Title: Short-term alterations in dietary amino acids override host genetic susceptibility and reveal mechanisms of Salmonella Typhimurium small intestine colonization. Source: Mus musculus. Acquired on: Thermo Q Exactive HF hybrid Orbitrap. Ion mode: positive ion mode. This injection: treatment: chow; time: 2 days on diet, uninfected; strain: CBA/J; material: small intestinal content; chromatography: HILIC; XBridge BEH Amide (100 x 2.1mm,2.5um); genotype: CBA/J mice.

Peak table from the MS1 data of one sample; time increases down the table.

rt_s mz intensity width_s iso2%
376 225.146 1.9e6 3 -
376 655.334 1.2e6 6 11
376 250.165 4.2e5 6 -
376 215.139 7.5e5 9 -
376 169.095 6.3e5 6 -
376 169.986 4.5e5 4 -
376 74.096 2.8e6 4 -
376 154.095 1.9e6 1 -
376 162.112 1.6e6 2 -
376 132.113 8.1e5 3 -
376 243.134 6.4e5 8 -
377 126.022 6.1e5 4 -
377 115.087 3.9e5 6 -
377 189.123 3.8e5 9 -
377 162.113 2.4e6 1 -
377 132.113 8.8e5 1 -
377 309.167 5.5e5 6 -
377 130.086 5.1e5 6 -
378 160.097 7.7e5 2 -
378 147.113 5.4e5 6 -
378 132.113 8.6e5 1 -
378 162.113 3.3e6 1 -
378 699.340 4.2e5 5 -
379 184.095 1.1e6 7 -
379 217.070 6.6e5 5 -
379 74.096 3.1e6 3 -
379 868.438 1.0e6 3 -
379 879.429 6.0e5 3 -
380 857.447 1.3e6 5 -
380 160.097 1.2e6 5 -
380 757.370 7.4e5 5 -
381 200.139 8.9e5 5 -
381 74.096 3.1e6 2 -
383 74.096 3.0e6 1 -
383 319.100 6.0e5 6 -
385 497.134 8.2e5 8 5
385 260.161 3.8e5 12 -
385 118.086 9.1e5 46 -
386 290.171 5.6e5 7 -
386 280.129 4.8e5 6 -
386 387.147 1.2e6 4 -
387 143.082 7.6e5 2 -
387 288.108 5.8e5 5 -
387 187.108 5.4e5 2 -
387 317.182 1.6e6 6 -
387 259.092 5.4e5 5 -
387 233.150 4.0e5 6 -
387 282.142 3.8e5 5 -
388 203.053 9.1e5 5 -
388 339.164 2.4e6 5 -
388 285.101 4.5e5 6 -
388 312.153 4.6e5 5 -
389 353.179 7.3e5 4 -
389 331.197 5.6e5 6 -
389 268.127 2.5e6 6 -
389 143.082 1.2e6 5 -
389 312.116 4.6e5 6 9
390 270.181 5.0e5 6 -
390 244.111 1.1e6 6 -
390 209.103 1.1e6 5 -
390 114.066 5.2e5 6 -
390 258.120 3.8e5 5 -
391 246.145 1.4e6 14 -
391 482.258 3.8e5 6 -
391 270.156 3.8e5 5 -
392 241.079 5.2e5 8 -
392 246.108 3.9e5 6 -
392 283.140 5.4e5 6 -
392 460.276 4.4e5 6 -
393 366.177 3.8e5 7 -
393 95.061 5.4e5 6 -
393 156.033 2.6e6 5 5
394 178.015 5.6e5 6 -
394 251.114 4.3e5 6 -
394 239.114 1.3e6 6 -
394 208.181 1.1e6 5 -
394 268.137 8.1e5 6 -
395 219.098 1.0e6 8 -
395 225.146 7.6e5 6 -
395 266.075 6.5e5 9 -
395 251.106 4.3e5 6 -
396 472.277 2.0e6 6 -
396 244.093 4.6e5 9 -
396 494.258 2.3e6 6 3
396 253.118 5.0e5 9 -
396 355.161 4.9e5 8 -
397 241.116 1.7e6 6 -
397 226.071 4.0e5 5 -
397 203.053 1.9e6 2 -
397 346.197 8.1e5 5 -
397 271.140 5.7e5 5 -
397 212.089 5.5e5 6 -
397 312.153 5.4e5 4 -
397 290.171 4.9e5 6 -
398 302.171 6.8e5 7 -
398 609.322 7.6e5 5 -
398 587.340 6.9e5 5 -
398 884.438 6.4e5 4 -
398 321.116 7.7e5 4 -
399 294.155 1.5e6 19 -
